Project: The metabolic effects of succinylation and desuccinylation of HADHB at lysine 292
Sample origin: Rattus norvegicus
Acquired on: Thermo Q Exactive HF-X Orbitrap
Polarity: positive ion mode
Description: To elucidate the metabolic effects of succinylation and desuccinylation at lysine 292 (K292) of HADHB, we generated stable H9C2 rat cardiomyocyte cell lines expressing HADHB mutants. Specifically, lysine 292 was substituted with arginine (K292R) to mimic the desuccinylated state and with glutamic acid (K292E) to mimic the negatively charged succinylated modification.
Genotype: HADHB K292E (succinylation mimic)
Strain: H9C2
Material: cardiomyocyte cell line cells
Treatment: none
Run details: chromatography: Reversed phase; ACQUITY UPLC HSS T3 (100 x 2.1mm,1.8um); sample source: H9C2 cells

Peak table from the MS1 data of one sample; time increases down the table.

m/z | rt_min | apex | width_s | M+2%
669.968 | 3.60 | 1.8e6 | 5 | -
272.132 | 3.60 | 1.6e6 | 12 | -
155.118 | 3.60 | 1.1e6 | 8 | -
709.044 | 3.60 | 9.6e5 | 6 | -
81.054 | 3.60 | 8.6e5 | 69 | -
403.970 | 3.60 | 7.9e5 | 5 | -
131.053 | 3.60 | 4.6e5 | 12 | -
658.066 | 3.62 | 2.2e6 | 4 | -
403.718 | 3.62 | 9.4e5 | 5 | -
608.386 | 3.62 | 9.3e5 | 5 | -
398.727 | 3.62 | 7.9e5 | 6 | -
669.567 | 3.62 | 6.1e5 | 5 | -
313.162 | 3.62 | 4.6e5 | 6 | -
255.121 | 3.63 | 1.1e6 | 15 | -
587.981 | 3.63 | 8.1e5 | 5 | -
206.147 | 3.63 | 5.5e5 | 29 | -
307.082 | 3.63 | 5.0e5 | 6 | -
153.011 | 3.63 | 4.4e5 | 5 | -
186.136 | 3.64 | 1.5e6 | 6 | -
588.149 | 3.64 | 9.9e5 | 5 | -
398.979 | 3.64 | 7.5e5 | 5 | -
111.092 | 3.64 | 4.3e5 | 8 | -
194.116 | 3.65 | 4.1e6 | 19 | -
155.107 | 3.65 | 2.6e6 | 26 | -
181.014 | 3.65 | 6.0e5 | 14 | -
416.286 | 3.65 | 5.8e5 | 4 | -
303.174 | 3.65 | 5.7e5 | 3 | -
209.117 | 3.65 | 5.4e5 | 17 | -
158.096 | 3.65 | 5.1e5 | 9 | -
436.174 | 3.67 | 2.0e6 | 5 | -
307.510 | 3.67 | 7.5e5 | 35 | -
319.133 | 3.67 | 6.5e5 | 4 | -
654.896 | 3.67 | 5.6e5 | 5 | -
163.086 | 3.67 | 5.3e5 | 4 | -
115.965 | 3.67 | 5.0e5 | 11 | -
269.107 | 3.67 | 4.5e5 | 5 | -
227.060 | 3.67 | 4.2e5 | 5 | -
537.975 | 3.68 | 7.3e5 | 5 | -
102.115 | 3.68 | 4.5e5 | 5 | -
97.029 | 3.68 | 4.2e5 | 5 | -
405.010 | 3.68 | 4.1e5 | 8 | -
170.081 | 3.68 | 3.7e5 | 6 | -
151.005 | 3.69 | 2.1e6 | 126 | -
252.101 | 3.69 | 1.0e6 | 5 | -
394.134 | 3.69 | 4.5e5 | 7 | -
109.102 | 3.70 | 5.8e6 | 17 | -
809.426 | 3.70 | 5.4e6 | 6 | -
809.623 | 3.70 | 4.5e6 | 6 | -
153.055 | 3.70 | 1.1e6 | 6 | -
562.328 | 3.70 | 9.3e5 | 3 | -
523.300 | 3.70 | 9.0e5 | 5 | -
163.125 | 3.70 | 4.2e5 | 7 | -
809.228 | 3.72 | 4.7e6 | 5 | -
809.824 | 3.72 | 3.3e6 | 5 | -
530.283 | 3.72 | 2.6e6 | 6 | -
809.019 | 3.72 | 2.0e6 | 6 | -
503.196 | 3.72 | 1.1e6 | 5 | -
182.191 | 3.72 | 9.6e5 | 8 | -
102.128 | 3.72 | 5.6e5 | 16 | -
445.120 | 3.72 | 5.4e5 | 9 | -
137.025 | 3.72 | 5.0e5 | 10 | -
111.016 | 3.72 | 4.1e5 | 7 | -
681.232 | 3.73 | 1.2e6 | 7 | -
173.117 | 3.73 | 1.2e6 | 14 | -
681.487 | 3.73 | 1.1e6 | 5 | -
600.325 | 3.73 | 1.1e6 | 6 | -
778.697 | 3.73 | 1.0e6 | 8 | -
778.837 | 3.73 | 9.2e5 | 9 | -
681.364 | 3.73 | 8.2e5 | 6 | -
129.055 | 3.73 | 6.1e5 | 20 | -
83.086 | 3.73 | 5.8e5 | 28 | -
200.023 | 3.73 | 4.6e5 | 16 | -
152.071 | 3.73 | 4.4e5 | 5 | -
156.102 | 3.73 | 4.2e5 | 11 | -
812.028 | 3.74 | 2.3e6 | 5 | -
812.623 | 3.74 | 1.9e6 | 3 | -
778.405 | 3.74 | 5.7e5 | 7 | -
184.083 | 3.74 | 4.5e5 | 5 | -
138.496 | 3.74 | 4.5e5 | 9 | -
812.227 | 3.75 | 3.1e6 | 5 | -
203.139 | 3.75 | 2.2e6 | 5 | -
629.349 | 3.75 | 1.1e6 | 6 | -
147.031 | 3.75 | 9.8e5 | 90 | -
590.314 | 3.75 | 8.6e5 | 10 | -
478.184 | 3.75 | 7.0e5 | 8 | -
271.116 | 3.75 | 5.8e5 | 3 | -
163.075 | 3.75 | 5.0e5 | 5 | -
681.613 | 3.77 | 1.3e6 | 6 | -
590.814 | 3.77 | 9.9e5 | 5 | -
83.055 | 3.77 | 9.0e5 | 25 | -
284.972 | 3.77 | 6.2e5 | 45 | -
440.147 | 3.77 | 5.5e5 | 5 | -
204.105 | 3.78 | 3.8e6 | 5 | -
136.076 | 3.78 | 1.7e6 | 11 | -
811.828 | 3.78 | 1.3e6 | 6 | -
120.045 | 3.78 | 6.1e5 | 6 | -
129.139 | 3.78 | 5.6e5 | 9 | -
636.606 | 3.79 | 8.6e5 | 7 | -
636.854 | 3.79 | 8.0e5 | 7 | -
222.112 | 3.79 | 7.9e5 | 103 | -
254.993 | 3.79 | 7.8e5 | 7 | -
933.698 | 3.79 | 7.1e5 | 6 | -
521.135 | 3.79 | 5.9e5 | 8 | -
145.035 | 3.79 | 4.8e5 | 12 | -
113.108 | 3.79 | 4.4e5 | 12 | -
255.158 | 3.79 | 4.1e5 | 8 | -
470.109 | 3.81 | 8.1e5 | 11 | -
133.101 | 3.81 | 6.6e5 | 6 | -
148.097 | 3.81 | 5.1e5 | 9 | -
737.080 | 3.82 | 2.1e6 | 5 | -
169.086 | 3.82 | 1.6e6 | 11 | -
621.692 | 3.82 | 7.8e5 | 18 | -
593.157 | 3.82 | 7.6e5 | 26 | -
592.987 | 3.82 | 7.0e5 | 13 | -
778.556 | 3.83 | 6.7e5 | 6 | -
321.988 | 3.83 | 4.7e5 | 8 | -
575.288 | 3.84 | 1.5e6 | 5 | -
259.202 | 3.84 | 5.5e5 | 4 | -
352.129 | 3.84 | 5.2e5 | 3 | -
180.102 | 3.84 | 4.7e5 | 7 | -
290.143 | 3.86 | 8.2e5 | 5 | -
195.101 | 3.86 | 7.4e5 | 14 | -
102.116 | 3.86 | 4.8e5 | 5 | -
165.091 | 3.87 | 2.0e6 | 7 | -
221.115 | 3.87 | 7.1e5 | 5 | -
404.363 | 3.87 | 6.0e5 | 8 | -
145.122 | 3.87 | 4.4e5 | 5 | -
683.239 | 3.88 | 1.1e6 | 5 | -
780.695 | 3.88 | 6.6e5 | 6 | -
216.160 | 3.88 | 6.2e5 | 3 | -
156.139 | 3.88 | 5.2e5 | 25 | -
111.081 | 3.89 | 4.6e6 | 13 | -
171.102 | 3.89 | 1.8e6 | 12 | -
184.133 | 3.89 | 8.2e5 | 6 | -
81.045 | 3.89 | 5.0e5 | 9 | -
199.039 | 3.89 | 4.8e5 | 10 | -
153.091 | 3.91 | 2.6e6 | 14 | -
273.168 | 3.91 | 2.4e6 | 8 | -
188.128 | 3.91 | 1.6e6 | 11 | -
202.144 | 3.91 | 9.7e5 | 7 | -
89.009 | 3.91 | 5.2e5 | 8 | -
158.096 | 3.91 | 4.5e5 | 7 | -
251.186 | 3.92 | 2.4e6 | 8 | -
120.026 | 3.92 | 7.2e5 | 54 | -
208.170 | 3.92 | 5.7e5 | 5 | -
308.279 | 3.92 | 5.2e5 | 5 | -
271.151 | 3.92 | 5.2e5 | 5 | -
835.318 | 3.93 | 1.3e6 | 5 | -
90.075 | 3.93 | 5.7e5 | 28 | -
447.346 | 3.93 | 5.2e5 | 8 | -
331.109 | 3.94 | 1.3e6 | 7 | -
683.364 | 3.94 | 1.2e6 | 13 | -
174.059 | 3.94 | 7.7e5 | 6 | -
193.084 | 3.94 | 5.8e5 | 7 | -
532.142 | 3.96 | 9.4e5 | 4 | -
128.053 | 3.96 | 6.7e5 | 5 | -
83.050 | 3.96 | 6.1e5 | 24 | -
161.060 | 3.96 | 4.5e5 | 5 | -
131.086 | 3.97 | 2.1e6 | 5 | -
360.201 | 3.97 | 1.4e6 | 5 | -
434.196 | 3.97 | 7.9e5 | 8 | -
172.042 | 3.97 | 6.1e5 | 5 | -
862.137 | 3.98 | 1.1e6 | 8 | -
102.067 | 3.98 | 5.6e5 | 24 | -
135.081 | 3.99 | 1.9e6 | 8 | -
754.490 | 3.99 | 1.4e6 | 5 | -
271.116 | 4.01 | 6.7e5 | 5 | -
315.109 | 4.02 | 4.0e6 | 5 | -
234.134 | 4.02 | 1.4e6 | 6 | -
732.790 | 4.02 | 1.3e6 | 5 | -
246.170 | 4.02 | 1.3e6 | 8 | -
881.324 | 4.02 | 1.1e6 | 9 | -
251.126 | 4.02 | 1.0e6 | 8 | -
165.983 | 4.02 | 5.4e5 | 39 | -
217.106 | 4.03 | 5.5e6 | 8 | -
239.090 | 4.03 | 3.1e6 | 7 | -
299.149 | 4.03 | 2.5e6 | 8 | -
211.133 | 4.03 | 2.1e6 | 8 | -
114.074 | 4.03 | 8.0e5 | 10 | -
135.044 | 4.03 | 6.4e5 | 14 | -
157.086 | 4.03 | 5.8e5 | 11 | -
880.717 | 4.04 | 1.0e6 | 6 | -
862.273 | 4.04 | 9.5e5 | 8 | -
229.143 | 4.04 | 8.0e5 | 14 | -
630.357 | 4.04 | 7.4e5 | 5 | -
155.071 | 4.04 | 6.5e5 | 8 | -
317.189 | 4.06 | 1.1e6 | 4 | -
193.123 | 4.06 | 9.2e5 | 8 | -
329.158 | 4.06 | 8.7e5 | 5 | -
321.131 | 4.06 | 8.6e5 | 6 | -
87.081 | 4.06 | 5.7e5 | 5 | -
883.392 | 4.07 | 1.8e6 | 4 | -
133.101 | 4.07 | 6.4e5 | 8 | -
881.493 | 4.08 | 2.2e6 | 5 | -
201.006 | 4.08 | 1.7e6 | 6 | -
174.186 | 4.08 | 1.5e6 | 6 | -
302.988 | 4.11 | 7.0e6 | 7 | -
234.999 | 4.11 | 5.4e6 | 6 | -
610.186 | 4.11 | 2.3e6 | 96 | -
880.831 | 4.11 | 1.4e6 | 6 | -
